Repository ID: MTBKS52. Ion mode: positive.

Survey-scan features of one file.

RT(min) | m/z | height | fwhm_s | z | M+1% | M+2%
4.63 | 163.133 | 3.0e1 | 4 | - | - | -
4.63 | 370.242 | 3.7e1 | 4 | - | - | -
4.63 | 115.968 | 1.7e1 | 5 | - | - | -
4.64 | 611.165 | 2.9e1 | 6 | - | - | -
4.64 | 578.161 | 1.7e1 | 8 | - | - | -
4.65 | 312.126 | 4.5e1 | 3 | - | - | -
4.66 | 137.060 | 5.7e1 | 3 | - | - | -
4.66 | 258.002 | 1.3e1 | 4 | - | - | -
4.67 | 543.181 | 6.1e1 | 3 | - | - | -
4.67 | 359.137 | 3.2e1 | 4 | - | - | -
4.67 | 340.125 | 2.1e1 | 4 | - | - | -
4.68 | 609.178 | 4.5e1 | 4 | - | - | -
4.69 | 154.993 | 1.4e1 | 4 | - | - | -
4.69 | 546.114 | 1.2e1 | 4 | - | - | -
4.70 | 165.055 | 6.6e1 | 4 | - | - | -
4.71 | 148.051 | 3.2e1 | 3 | - | - | -
4.71 | 375.003 | 2.8e1 | 4 | - | - | -
4.72 | 577.155 | 3.8e1 | 7 | - | - | -
4.72 | 281.095 | 1.9e1 | 3 | - | - | -
4.74 | 736.394 | 1.9e1 | 4 | - | - | -
4.74 | 115.967 | 1.4e1 | 5 | - | - | -
4.74 | 831.224 | 2.7e1 | 2 | - | - | -
4.75 | 115.963 | 1.5e1 | 5 | - | - | -
4.76 | 186.954 | 3.3e1 | 8 | - | - | -
4.76 | 596.170 | 2.5e1 | 4 | - | - | -
4.78 | 128.952 | 4.7e1 | 26 | - | - | -
4.79 | 626.288 | 3.9e1 | 5 | - | - | -
4.79 | 130.966 | 5.9e1 | 16 | - | - | -
4.79 | 111.019 | 4.0e1 | 36 | - | - | -
4.80 | 578.156 | 2.2e1 | 4 | - | - | -
4.81 | 159.961 | 1.0e1 | 4 | - | - | -
4.82 | 186.959 | 3.5e1 | 6 | - | - | -
4.83 | 114.974 | 1.7e1 | 6 | - | - | -
4.84 | 141.963 | 4.3e1 | 4 | - | - | -
4.84 | 758.006 | 2.6e1 | 3 | - | - | -
4.84 | 112.959 | 1.4e1 | 3 | - | - | -
4.84 | 115.967 | 1.3e1 | 3 | - | - | -
4.85 | 207.067 | 4.3e1 | 3 | - | - | -
4.85 | 678.087 | 3.0e1 | 4 | - | - | -
4.85 | 428.561 | 1.6e1 | 4 | - | - | -
4.85 | 851.231 | 1.2e1 | 4 | - | - | -
4.85 | 839.636 | 1.1e1 | 5 | - | - | -
4.85 | 1601.423 | 2.4e1 | 2 | - | - | -
4.86 | 375.007 | 5.4e1 | 3 | - | - | -
4.86 | 165.056 | 4.2e1 | 3 | - | - | -
4.86 | 209.155 | 3.8e1 | 5 | - | - | -
4.86 | 828.161 | 1.7e1 | 5 | - | - | -
4.86 | 783.177 | 1.6e1 | 4 | - | - | -
4.87 | 803.625 | 3.2e1 | 5 | - | - | -
4.87 | 812.665 | 2.5e1 | 2 | - | - | -
4.89 | 1541.412 | 4.3e1 | 3 | - | - | -
4.89 | 1594.321 | 4.3e1 | 4 | 1 | 83 | 105
4.89 | 819.177 | 1.5e1 | 5 | - | - | -
4.90 | 770.198 | 4.1e1 | 3 | - | - | -
4.90 | 827.120 | 3.4e1 | 3 | - | - | -
4.90 | 414.065 | 2.0e1 | 5 | - | - | -
4.90 | 793.184 | 4.5e1 | 4 | - | - | -
4.90 | 649.081 | 2.8e1 | 4 | - | - | -
4.91 | 111.021 | 3.5e1 | 4 | - | - | -
4.92 | 657.182 | 4.7e1 | 4 | - | - | -
4.92 | 128.950 | 4.2e1 | 6 | - | - | -
4.92 | 159.969 | 1.5e1 | 10 | - | - | -
4.93 | 110.020 | 1.1e1 | 4 | - | - | -
4.94 | 186.957 | 3.2e1 | 9 | - | - | -
4.94 | 111.983 | 1.8e1 | 5 | - | - | -
4.95 | 596.282 | 4.0e1 | 6 | - | - | -
4.95 | 463.132 | 2.6e1 | 3 | - | - | -
4.95 | 102.012 | 1.3e1 | 7 | - | - | -
4.96 | 145.930 | 1.5e1 | 5 | - | - | -
4.96 | 130.007 | 1.5e1 | 7 | - | - | -
4.97 | 128.953 | 5.0e1 | 10 | - | - | -
4.97 | 158.002 | 2.9e1 | 10 | - | - | -
4.98 | 182.189 | 6.1e1 | 3 | - | - | -
4.98 | 355.121 | 4.7e1 | 4 | - | - | -
4.98 | 112.956 | 1.2e1 | 3 | - | - | -
5.00 | 595.152 | 5.9e1 | 7 | - | - | -
5.01 | 595.170 | 5.6e1 | 16 | - | - | -
5.01 | 831.229 | 1.6e1 | 3 | - | - | -
5.02 | 209.159 | 2.9e1 | 3 | - | - | -
5.02 | 114.970 | 1.1e1 | 9 | - | - | -
5.02 | 143.038 | 1.0e1 | 4 | - | - | -
5.03 | 331.078 | 1.7e1 | 3 | - | - | -
5.03 | 437.152 | 1.0e1 | 3 | - | - | -
5.04 | 642.184 | 2.7e1 | 5 | - | - | -
5.04 | 570.306 | 2.1e1 | 3 | - | - | -
5.06 | 701.163 | 2.2e1 | 4 | - | - | -
5.06 | 115.965 | 1.8e1 | 8 | - | - | -
5.07 | 331.083 | 2.8e1 | 3 | - | - | -
5.07 | 169.976 | 1.7e1 | 6 | - | - | -
5.07 | 341.147 | 1.3e1 | 7 | - | - | -
5.08 | 594.273 | 2.4e1 | 11 | - | - | -
5.08 | 102.014 | 1.5e1 | 11 | - | - | -
5.08 | 130.005 | 1.4e1 | 5 | - | - | -
5.10 | 156.963 | 1.1e1 | 3 | - | - | -
5.11 | 158.005 | 2.8e1 | 9 | - | - | -
5.11 | 110.017 | 1.8e1 | 11 | - | - | -
5.13 | 115.968 | 1.6e1 | 4 | - | - | -
5.13 | 596.173 | 1.5e1 | 4 | - | - | -
5.13 | 331.087 | 1.1e1 | 3 | - | - | -
5.14 | 743.195 | 4.7e1 | 4 | - | - | -
5.14 | 787.204 | 4.3e1 | 4 | 1 | 35 | -
5.14 | 838.715 | 1.3e1 | 5 | - | - | -
5.15 | 130.967 | 6.4e1 | 26 | - | - | -
5.15 | 552.259 | 6.3e1 | 3 | - | - | -
5.17 | 130.008 | 1.4e1 | 9 | - | - | -
5.18 | 102.010 | 1.3e1 | 7 | - | - | -
5.18 | 100.505 | 1.0e1 | 7 | - | - | -
5.18 | 639.182 | 6.7e1 | 3 | - | - | -
5.18 | 799.157 | 3.5e1 | 5 | - | - | -
5.19 | 158.001 | 3.3e1 | 12 | - | - | -
5.19 | 102.091 | 1.2e1 | 6 | - | - | -
5.21 | 145.931 | 1.2e1 | 7 | - | - | -
5.23 | 128.952 | 4.7e1 | 13 | - | - | -
5.23 | 191.140 | 2.7e1 | 4 | - | - | -
5.23 | 115.964 | 1.1e1 | 8 | - | - | -
5.23 | 111.018 | 4.7e1 | 19 | - | - | -
5.23 | 509.141 | 2.3e1 | 3 | - | - | -
5.23 | 463.127 | 1.6e1 | 3 | - | - | -
5.23 | 182.971 | 1.2e1 | 6 | - | - | -
5.25 | 401.156 | 2.2e1 | 5 | - | - | -
5.25 | 123.047 | 1.3e1 | 4 | - | - | -
5.26 | 235.019 | 1.8e1 | 4 | - | - | -
5.26 | 743.228 | 1.8e1 | 3 | - | - | -
5.27 | 891.179 | 5.6e1 | 3 | - | - | -
5.28 | 105.030 | 1.7e1 | 4 | - | - | -
5.28 | 538.237 | 1.4e1 | 3 | - | - | -
5.28 | 534.255 | 1.0e1 | 4 | - | - | -
5.29 | 100.508 | 1.0e1 | 3 | - | - | -
5.30 | 592.052 | 5.9e1 | 3 | - | - | -
5.30 | 1530.303 | 3.9e1 | 3 | 1 | 133 | 67
5.30 | 546.036 | 1.8e1 | 4 | - | - | -
5.31 | 757.197 | 5.0e1 | 3 | - | - | -
5.31 | 830.181 | 3.2e1 | 4 | - | - | -
5.31 | 590.087 | 2.6e1 | 4 | - | - | -
5.31 | 1010.201 | 2.1e1 | 3 | - | - | -
5.31 | 1007.224 | 1.6e1 | 3 | - | - | -
5.32 | 830.166 | 4.1e1 | 5 | - | - | -
5.32 | 757.177 | 3.9e1 | 5 | - | - | -
5.32 | 117.959 | 1.1e1 | 5 | - | - | -
5.33 | 523.242 | 2.2e1 | 5 | - | - | -
5.34 | 955.233 | 2.4e1 | 3 | - | - | -
5.34 | 515.138 | 1.7e1 | 4 | - | - | -
5.34 | 143.962 | 1.3e1 | 2 | - | - | -
5.34 | 112.961 | 1.2e1 | 3 | - | - | -
5.34 | 845.201 | 4.0e1 | 3 | - | - | -
5.34 | 509.125 | 2.0e1 | 4 | - | - | -
5.34 | 215.185 | 1.6e1 | 4 | - | - | -
5.35 | 507.103 | 5.8e1 | 4 | 1 | 49 | -
5.35 | 416.264 | 5.7e1 | 4 | - | - | -
5.35 | 424.113 | 4.8e1 | 3 | - | - | -
5.35 | 402.247 | 2.6e1 | 4 | - | - | -
5.35 | 425.125 | 1.7e1 | 3 | - | - | -
5.36 | 195.139 | 6.3e1 | 3 | - | - | -
5.36 | 209.155 | 3.8e1 | 3 | - | - | -
5.36 | 417.266 | 2.7e1 | 3 | - | - | -
5.37 | 393.192 | 5.3e1 | 4 | - | - | -
5.37 | 137.098 | 3.4e1 | 3 | - | - | -
5.38 | 771.223 | 2.0e1 | 5 | - | - | -
5.38 | 139.986 | 9.6e0 | 5 | - | - | -
5.40 | 835.256 | 3.7e1 | 4 | - | - | -
5.40 | 111.984 | 2.3e1 | 16 | - | - | -
5.42 | 158.002 | 2.9e1 | 8 | - | - | -
5.43 | 112.016 | 2.1e1 | 15 | - | - | -
5.44 | 114.969 | 1.2e1 | 10 | - | - | -
5.45 | 186.957 | 3.3e1 | 7 | - | - | -
5.46 | 130.009 | 1.5e1 | 19 | - | - | -
5.48 | 659.190 | 6.0e1 | 2 | - | - | -
5.48 | 115.965 | 1.7e1 | 8 | - | - | -
5.48 | 171.994 | 1.5e1 | 5 | - | - | -
5.49 | 156.962 | 1.5e1 | 5 | - | - | -
5.50 | 102.012 | 1.3e1 | 11 | - | - | -
5.51 | 744.198 | 6.1e1 | 5 | - | - | -
5.51 | 378.017 | 1.1e1 | 2 | - | - | -
5.51 | 401.149 | 1.3e1 | 2 | - | - | -
5.51 | 236.944 | 1.0e1 | 6 | - | - | -
5.52 | 829.200 | 1.9e1 | 2 | - | - | -
5.53 | 110.014 | 1.7e1 | 5 | - | - | -
5.54 | 671.186 | 3.1e1 | 4 | 1 | 45 | -
5.54 | 760.206 | 2.0e1 | 3 | - | - | -
5.56 | 722.234 | 1.6e1 | 4 | - | - | -
5.56 | 112.955 | 1.7e1 | 6 | - | - | -
5.57 | 801.218 | 5.0e1 | 3 | - | - | -
5.58 | 433.236 | 3.6e1 | 3 | - | - | -
5.59 | 154.988 | 1.6e1 | 4 | - | - | -
5.60 | 158.004 | 2.4e1 | 3 | - | - | -
5.60 | 139.989 | 1.2e1 | 3 | - | - | -
5.61 | 186.959 | 3.2e1 | 6 | - | - | -
5.61 | 115.964 | 1.6e1 | 7 | - | - | -
5.66 | 110.017 | 1.7e1 | 9 | - | - | -
5.69 | 771.227 | 2.2e1 | 5 | - | - | -
5.69 | 799.164 | 9.8e0 | 4 | - | - | -
5.72 | 493.127 | 3.1e1 | 4 | - | - | -
5.72 | 660.155 | 1.5e1 | 3 | - | - | -
5.72 | 769.176 | 1.0e1 | 6 | - | - | -
5.74 | 579.123 | 5.1e1 | 2 | - | - | -
5.74 | 154.993 | 1.8e1 | 3 | - | - | -
5.74 | 145.929 | 1.7e1 | 6 | - | - | -
5.75 | 772.220 | 3.3e1 | 4 | - | - | -
5.75 | 169.978 | 1.7e1 | 5 | - | - | -
5.78 | 113.965 | 6.7e1 | 78 | - | - | -
